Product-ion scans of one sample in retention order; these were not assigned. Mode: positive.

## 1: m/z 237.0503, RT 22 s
(237.051 10000); (163.014 4951); (104.992 1956)
(204.031 694); (135.011 662); (150.061 436)
(136.005 433); (205.026 406); (149.025 398)
(116.990 387)

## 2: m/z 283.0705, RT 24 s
(283.072 10000); (219.075 6694); (220.074 3345)
(198.052 3013); (192.045 1945); (239.037 1864)
(239.098 1786); (248.998 1370); (138.990 939)
(268.012 505); (191.122 425)

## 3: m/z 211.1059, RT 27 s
(211.104 10000); (51.942 1432); (114.051 1290)
(87.062 1254); (98.064 790); (143.030 787)
(169.029 731); (194.988 717); (197.050 568)
(140.068 452)

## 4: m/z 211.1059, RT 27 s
(211.103 10000); (98.060 9858); (145.073 7275)
(184.881 4006); (58.063 3987); (139.116 3396)
(70.063 3088); (140.912 2656); (181.004 2559)
(152.025 1964); (135.088 1898); (140.074 1808)
(141.068 1783); (130.881 1479); (164.871 1476)
(186.124 955)

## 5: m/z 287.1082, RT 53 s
(287.110 10000); (183.063 514); (217.036 110)
(243.998 62)

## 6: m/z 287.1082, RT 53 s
(287.110 10000); (183.061 3118); (85.075 1427)
(127.037 514); (227.093 481); (185.036 455)
(213.070 455); (86.972 426); (272.109 401)
(184.064 378); (245.057 344); (203.106 333)
(230.966 318); (205.040 303); (160.032 150)
(88.037 144)

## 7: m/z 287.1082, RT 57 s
(287.109 10000); (183.062 2766); (269.108 568)
(185.074 382); (127.034 371); (251.096 324)
(184.067 261); (150.125 224); (251.113 216)
(270.099 170); (60.082 118); (198.028 117)

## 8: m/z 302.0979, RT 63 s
(302.100 10000); (113.020 5356); (212.064 2201)
(115.035 2018); (284.085 1594); (130.062 668)
(208.996 546); (257.092 538); (168.103 452)
(214.075 410); (190.084 409); (188.013 382)
(244.067 366); (234.133 325); (213.076 269)

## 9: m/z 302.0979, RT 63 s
(157.028 10000); (73.027 4651); (162.095 4370)
(248.081 1793); (170.964 1740); (117.125 1255)
(202.838 1022); (130.067 486)

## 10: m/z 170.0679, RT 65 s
(86.030 10000); (69.028 5526); (152.021 1610)
(68.018 1488); (112.007 1300); (85.008 1105)
(142.038 978); (70.035 930); (151.020 797)
(153.023 796); (99.020 727); (96.023 660)
(114.029 555); (95.028 499); (127.011 469)
(91.021 439); (168.037 421)

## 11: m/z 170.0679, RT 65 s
(86.029 10000); (68.021 3110); (69.028 2369)
(126.010 1981); (98.016 1611); (151.015 1068)
(85.009 1039); (71.007 732); (58.038 633)
(92.024 471); (56.995 445); (68.006 428)

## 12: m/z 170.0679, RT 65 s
(68.020 10000); (86.030 3108); (58.038 2291)
(56.995 930); (69.028 888); (93.994 845)
(115.022 611); (65.013 499); (80.021 469)
(116.030 464); (70.034 458); (54.007 439)
(62.993 426)

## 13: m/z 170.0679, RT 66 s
(86.028 10000); (69.028 3111); (126.012 1766)
(84.001 1534); (85.009 1257); (96.041 1086)
(141.027 888); (98.019 880); (152.028 860)
(91.023 783); (127.019 761); (168.046 730)
(68.024 645); (131.049 466); (128.909 411)

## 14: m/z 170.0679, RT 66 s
(86.030 10000); (69.029 3804); (68.020 3333)
(98.014 2708); (151.013 1826); (113.005 1677)
(87.032 1477); (125.041 1276); (141.005 1210)
(124.028 910); (56.995 878); (126.007 853)
(80.016 692); (59.023 599); (70.030 586)
(115.022 516); (153.030 453); (55.029 447)
(142.179 439); (128.027 412)

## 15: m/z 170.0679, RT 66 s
(68.021 10000); (58.037 3467); (86.029 2766)
(69.028 965); (104.013 885); (81.021 768)
(112.080 673); (126.008 657); (97.007 547)
(54.992 410)

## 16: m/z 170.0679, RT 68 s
(68.025 10000); (77.011 8291); (97.006 6387)
(116.023 5688); (63.000 4597); (58.040 4258)
(66.021 3604); (54.007 3599); (55.006 3049)
(86.031 2769); (65.011 2739); (130.017 2438)
(70.986 1517); (70.036 1431); (87.036 897)
(69.030 731); (89.007 695)

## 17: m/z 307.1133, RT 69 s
(307.112 10000); (166.966 2744); (164.956 2418)
(143.017 2372); (235.072 2358); (147.987 2086)
(201.981 1656); (114.080 1143); (261.049 1075)
(247.144 847)

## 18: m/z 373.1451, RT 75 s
(373.144 10000); (269.099 2292); (183.057 1844)
(328.160 1187); (270.104 897); (271.099 625)
(167.079 524); (213.077 515); (211.077 490)
(228.145 466); (120.074 318); (346.227 266)

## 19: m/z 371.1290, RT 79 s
(213.037 10000); (267.048 9107); (181.011 2292)
(280.992 1529); (127.004 1180); (214.047 1111)
(211.025 1063); (86.067 1039); (164.033 873)
(274.039 716); (130.030 674); (269.075 672)
(117.040 643); (217.997 537); (183.021 441)
(256.078 403)

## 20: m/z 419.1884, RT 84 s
(143.069 10000); (69.032 3264); (87.041 1162)
(185.083 897); (144.076 427)

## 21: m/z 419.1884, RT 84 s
(69.032 10000); (87.042 2412); (57.031 2394)
(143.069 1871); (70.033 616); (96.043 554)

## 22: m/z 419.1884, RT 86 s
(143.066 10000); (70.035 9053); (87.041 7808)
(69.031 5713); (146.021 5073); (57.030 2279)
(114.073 1428); (383.228 1174)

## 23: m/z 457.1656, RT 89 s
(457.169 10000); (355.134 1793); (269.099 1257)
(297.093 1119); (211.055 648); (270.098 410)
(183.063 317); (356.132 230); (298.094 223)
(195.062 212); (383.114 82); (149.150 79)
(357.135 74); (213.083 72)

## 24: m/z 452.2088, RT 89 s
(143.069 10000); (69.032 6401); (85.027 3071)
(171.066 1814); (155.070 1318); (161.076 1090)
(70.035 1030); (229.108 860); (144.071 745)
(259.115 631); (211.095 463); (87.046 408)

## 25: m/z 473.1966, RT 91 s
(269.105 10000); (195.064 6528); (283.113 6470)
(369.148 3853); (183.060 3481); (227.092 3452)
(163.028 2727); (313.121 2494); (213.072 2476)
(209.076 1876); (355.152 1763); (379.051 1564)
(118.062 1520); (161.029 1322); (228.089 1221)
(299.104 1038); (197.070 837); (300.115 719)
(236.062 633)

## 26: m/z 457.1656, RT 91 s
(457.168 10000); (269.099 272); (195.057 257)
(367.127 253); (376.097 213); (267.085 192)
(268.082 155); (219.108 147); (355.129 139)
(353.114 94); (440.154 90); (392.134 86)
(312.065 82); (301.089 78); (411.218 78)
(455.028 73); (107.008 60); (213.065 57)

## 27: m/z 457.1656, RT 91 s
(457.168 10000); (213.070 1168); (299.106 1093)
(267.080 970); (353.117 824); (269.101 635)
(354.118 596); (355.134 545); (268.081 385)
(310.081 327); (356.141 317); (300.102 250)
(211.051 242); (195.064 238); (297.088 228)
(329.043 206); (385.141 206); (178.067 189)
(184.064 181); (313.059 142); (384.116 136)
(300.130 134)

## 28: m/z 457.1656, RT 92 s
(457.167 10000); (267.082 967); (213.080 726)
(353.114 158); (454.888 60)

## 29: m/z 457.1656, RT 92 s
(457.166 10000); (299.106 2781); (213.071 1587)
(267.079 1208); (353.120 688); (300.114 577)
(355.156 417); (355.124 360); (269.099 326)
(156.090 294); (306.094 271); (195.053 247)
(330.273 238); (223.123 204); (195.141 177)
(214.100 135)

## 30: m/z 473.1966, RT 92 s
(473.197 10000); (429.941 2966); (86.094 2529)
(438.190 2130); (371.128 851); (227.086 840)
(283.054 773); (434.005 578); (427.032 389)

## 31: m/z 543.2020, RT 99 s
(543.200 10000); (441.167 509); (355.126 438)
(297.083 270); (383.124 250); (195.055 228)
(269.091 213); (281.086 195); (442.166 165)
(211.049 159); (384.121 103); (281.103 88)
(441.218 83); (270.094 70); (298.090 66)
(355.995 53); (356.127 52)

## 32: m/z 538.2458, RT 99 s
(143.062 10000); (69.027 5430); (155.061 2844)
(171.055 2012); (85.021 1477); (144.063 947)
(229.097 888); (211.087 778); (257.091 588)
(70.031 514); (156.066 441)

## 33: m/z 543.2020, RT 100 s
(543.202 10000); (269.089 264); (298.093 155)
(299.103 105)

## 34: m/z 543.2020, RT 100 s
(543.202 10000); (195.059 808); (385.141 686)
(355.132 671); (297.084 418); (269.092 316)
(299.098 298); (453.274 253); (267.088 251)
(297.103 228); (281.100 219); (403.067 181)
(439.168 179); (353.110 176); (270.103 174)
(356.163 146); (245.139 121); (442.167 117)
(436.113 111)

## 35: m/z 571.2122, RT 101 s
(571.213 10000); (285.064 394)

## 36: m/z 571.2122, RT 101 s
(571.211 10000); (503.255 568); (143.069 523)
(312.977 421); (70.064 365); (309.075 294)
(554.336 145); (555.248 83); (329.167 73)

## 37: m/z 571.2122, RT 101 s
(571.211 10000); (111.114 4680); (409.158 3726)
(411.171 3379); (301.131 2983); (172.073 2546)
(178.083 2321); (410.163 2234); (250.142 2181)
(286.801 1978); (336.205 1904); (200.032 1864)
(473.187 1713); (57.030 1053); (408.144 861)
(410.452 735); (241.044 294)

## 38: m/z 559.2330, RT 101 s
(559.233 10000); (112.053 499); (205.097 471)
(131.937 435); (195.058 409); (441.187 359)
(371.137 322); (498.226 249); (517.141 235)
(555.973 216); (469.164 183); (514.222 84)

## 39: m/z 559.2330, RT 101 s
(559.229 10000); (399.156 954); (455.182 561)
(284.158 451); (281.103 420); (369.161 395)
(291.155 395); (111.041 374); (441.179 373)
(225.067 345); (314.129 279); (400.162 262)
(299.025 233); (519.992 207); (541.660 117)

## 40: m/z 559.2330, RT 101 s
(269.095 10000); (107.014 2861); (195.058 2642)
(209.109 2571); (205.044 2429); (183.056 2379)
(281.088 2081); (303.067 1919); (313.119 1888)
(442.167 1744); (227.084 1580); (282.093 1558)
(405.230 1359); (107.089 1294); (127.031 1024)
(369.151 1018); (245.033 928); (399.154 901)
(311.133 775); (183.911 513); (355.129 496)
(314.124 434)

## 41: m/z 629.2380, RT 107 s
(355.133 10000); (281.099 8853); (269.097 8188)
(195.062 6470); (441.172 6016); (297.091 5044)
(383.128 4419); (527.207 3447); (211.058 3066)
(629.237 2668); (367.131 2465); (183.060 2438)
(469.166 2203); (282.098 1691); (356.135 1594)
(442.171 1566); (298.096 1200); (384.131 1168)
(270.099 1140); (528.209 925); (196.063 780)
(368.140 703)

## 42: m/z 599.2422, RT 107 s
(599.245 10000); (140.067 543); (437.188 402)
(339.143 360); (328.917 359); (566.213 298)
(556.174 252); (569.410 250); (230.816 73)
(272.810 63); (513.101 61)

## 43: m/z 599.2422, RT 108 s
(599.238 10000); (437.188 9512); (438.206 2142)
(263.065 1530); (86.091 1348); (437.137 1321)
(120.077 905); (465.175 870); (411.176 656)
(375.132 654); (314.145 618); (521.209 594)
(537.371 493)

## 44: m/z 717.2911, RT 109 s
(717.296 10000); (441.175 201); (527.206 196)
(355.132 141); (471.182 93); (613.239 84)
(385.147 55); (528.202 53)

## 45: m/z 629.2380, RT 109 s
(629.241 10000); (439.161 428); (299.110 250)
(527.217 249); (627.678 64)

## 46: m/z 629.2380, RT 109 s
(629.238 10000); (89.055 1014); (526.191 624)
(356.142 463); (527.197 463); (213.079 414)
(441.159 402); (133.083 376); (78.870 367)
(385.140 315); (439.168 296); (155.104 280)
(472.181 276); (269.099 247); (437.231 231)
(575.064 203); (281.102 79); (354.113 75)
(267.078 66)

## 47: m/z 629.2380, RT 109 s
(281.097 10000); (299.100 9268); (195.063 7461)
(353.116 7061); (213.071 6729); (471.170 4617)
(629.233 3796); (355.126 3083); (367.135 2852)
(525.178 2551); (439.164 2360); (270.094 2183)
(300.113 2162); (527.201 2162); (196.060 2107)
(267.090 2086); (105.068 2067); (354.133 1904)
(385.144 1703); (526.193 1405); (423.217 1401)
(511.278 1359)

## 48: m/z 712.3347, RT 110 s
(69.034 10000); (143.069 5068); (155.070 2629)
(87.045 2031); (211.094 1478); (70.038 978)
(156.072 930); (229.103 722); (185.083 531)

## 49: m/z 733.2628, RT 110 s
(733.272 10000); (140.069 657); (160.032 533)
(276.089 348); (659.308 233); (630.220 225)
(403.271 209); (299.108 194); (543.177 121)
(629.222 121); (490.114 59); (95.088 56)

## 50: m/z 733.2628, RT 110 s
(733.265 10000); (306.177 3259); (281.092 3052)
(543.179 2788); (278.110 2786); (97.106 2242)
(457.141 2147); (285.077 1925); (195.086 1847)
(233.014 1709); (630.225 1247); (230.042 1142)
(575.192 1047); (95.046 850); (325.129 710)
(383.109 690); (402.119 588); (630.367 572)
(401.135 445); (506.193 383); (629.199 360)
(366.897 314)

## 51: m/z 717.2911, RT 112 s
(717.292 10000); (387.241 447); (441.171 386)
(269.095 363); (355.130 338); (195.055 288)
(281.103 273); (702.336 255); (692.468 237)
(527.241 203); (385.168 189); (213.077 179)
(385.141 144); (714.882 88); (714.235 74)
(557.223 59)

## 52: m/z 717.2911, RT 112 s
(441.172 10000); (717.297 6938); (269.095 5405)
(299.105 5195); (281.096 4949); (355.138 4036)
(385.146 3938); (527.211 3191); (367.131 2881)
(613.242 2078); (195.066 1813); (127.042 1732)
(557.225 1664); (183.066 1451); (472.184 1425)
(386.146 1415); (472.204 1359); (429.180 1232)
(213.070 1212); (614.272 972); (528.236 937)
(514.207 912)

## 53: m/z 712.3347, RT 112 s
(712.332 10000); (143.069 8916); (308.158 3657)
(677.297 3264); (695.298 2671); (678.289 1825)
(259.110 1782); (431.186 1445); (229.108 1060)
(432.190 944); (677.966 911); (591.266 878)
(677.669 869); (674.019 681); (505.222 668)
(346.164 629); (696.302 573); (679.325 540)
(507.213 534); (315.150 533); (155.068 504)
(708.835 503)

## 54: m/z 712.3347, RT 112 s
(143.069 10000); (155.069 6094); (156.077 2656)
(229.106 2394); (315.144 2375); (69.031 2303)
(643.442 2233); (401.177 2059); (598.880 1835)
(333.166 1714); (345.149 1697); (161.080 1631)
(277.125 1561); (487.240 1512); (230.112 1488)
(591.253 1332); (593.278 1318); (678.299 1261)
(211.094 1215); (260.115 1206); (173.079 1187)
(591.289 1127)

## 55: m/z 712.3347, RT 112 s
(69.034 10000); (143.069 1389); (156.068 1189)
(87.044 1071); (385.142 1016); (155.071 945)
(353.113 505); (611.234 482); (211.095 481)
(471.154 408)

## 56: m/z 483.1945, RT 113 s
(483.194 10000); (476.785 2327); (259.075 1779)
(140.067 1338); (445.031 1182); (465.324 1147)
(467.394 1126); (133.087 1082); (327.203 1067)
(466.347 1019); (465.244 836); (463.253 749)
(271.219 701); (321.214 694); (305.362 637)
(184.946 553); (239.143 469); (441.121 443)

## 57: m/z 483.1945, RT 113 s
(483.197 10000); (89.059 3972); (133.084 3499)
(217.174 1993); (327.195 1929); (463.028 1901)
(261.259 1613); (97.096 1426); (103.035 1370)
(57.068 1069); (441.100 882); (297.153 758)
(316.046 732); (225.106 709); (209.139 631)
(177.103 630); (69.067 590); (297.073 459)
(467.265 421); (305.066 371); (480.173 315)

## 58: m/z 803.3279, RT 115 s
(803.330 10000); (281.091 117); (441.174 93)
(527.200 73)

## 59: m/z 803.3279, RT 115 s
(803.331 10000); (441.166 174); (453.159 92)
(281.093 90); (367.138 52); (643.264 52)
(355.118 51)

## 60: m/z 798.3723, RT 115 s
(798.375 10000); (143.064 2705); (763.332 1631)
(155.062 936); (764.330 891); (781.332 606)
(782.339 475); (69.029 448); (229.101 443)
(211.087 440); (241.098 343); (401.172 302)
(677.290 238); (517.230 221); (144.066 220)
(230.102 203); (487.209 196); (621.255 170)
(573.241 167); (678.292 166); (345.156 162)
(765.347 158)

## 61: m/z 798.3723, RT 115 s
(143.065 10000); (155.064 3013); (229.099 2095)
(144.068 1508); (69.029 1299); (345.143 1114)
(211.089 991); (798.372 928); (259.112 905)
(241.100 878); (763.333 877); (315.133 743)
(517.216 681); (677.299 670); (431.183 571)
(487.207 537); (173.072 506); (327.134 438)
(156.068 434); (401.174 406)

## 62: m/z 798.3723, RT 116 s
(69.029 10000); (155.064 5312); (143.064 4143)
(211.087 2284); (173.074 1190); (229.100 1064)
(185.069 1048); (87.039 825); (144.065 553)
(156.065 514)

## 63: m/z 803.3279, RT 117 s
(803.332 10000); (281.095 694); (557.221 447)
(613.224 262); (385.137 212); (441.158 162)
(738.042 146); (643.279 116); (540.480 108)
(370.147 89); (788.123 72)

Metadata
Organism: Antarctic bacteria
Mass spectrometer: Agilent QTOF
Medium: CGA
Treatment: sodium nitroprusside (SNP)
Project: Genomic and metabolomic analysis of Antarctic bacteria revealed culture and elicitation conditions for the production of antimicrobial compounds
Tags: Metabolome, Antarctic, Bacteria
